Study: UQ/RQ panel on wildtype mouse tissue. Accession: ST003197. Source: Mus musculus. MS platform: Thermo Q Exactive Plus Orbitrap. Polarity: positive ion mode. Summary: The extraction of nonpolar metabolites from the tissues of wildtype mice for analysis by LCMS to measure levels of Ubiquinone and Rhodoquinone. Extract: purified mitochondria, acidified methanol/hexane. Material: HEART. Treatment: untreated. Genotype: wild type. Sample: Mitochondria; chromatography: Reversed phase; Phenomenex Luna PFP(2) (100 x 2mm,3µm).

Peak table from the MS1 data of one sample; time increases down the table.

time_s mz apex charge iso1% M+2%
266 884.704 3.4e4 - - -
266 620.534 3.1e4 - - -
266 797.659 3.0e4 - - -
266 708.620 2.7e4 - - -
266 862.633 2.7e4 - - -
266 723.633 2.6e4 - - -
266 855.693 2.5e4 - - -
266 784.612 2.5e4 - - -
266 938.743 2.2e4 - - -
266 739.637 1.6e4 - - -
266 678.471 7.2e4 - - -
266 895.722 4.4e4 - - -
266 882.729 4.1e4 - - -
266 883.723 3.8e4 - - -
266 848.641 3.2e4 - - -
266 888.655 2.8e4 - - -
266 909.716 2.8e4 - - -
266 955.722 2.6e4 - - -
266 768.638 2.5e4 - - -
266 818.459 2.4e4 - - -
266 754.639 2.3e4 - - -
266 970.756 2.3e4 - - -
266 861.498 2.2e4 - - -
266 639.568 2.0e4 - - -
266 757.480 1.9e4 - - -
266 833.603 1.8e4 - - -
267 698.455 7.6e4 - - -
267 803.607 3.4e4 - - -
267 790.588 2.9e4 - - -
267 655.511 2.6e4 - - -
267 911.680 2.4e4 - - -
267 693.453 1.9e4 - - -
268 710.446 7.0e4 - - -
268 728.164 4.4e4 - - -
268 684.167 2.7e4 - - -
268 690.039 1.8e4 - - -
268 935.715 1.7e4 - - -
268 797.528 1.6e4 - - -
268 669.418 5.2e4 - - -
268 655.018 2.3e4 - - -
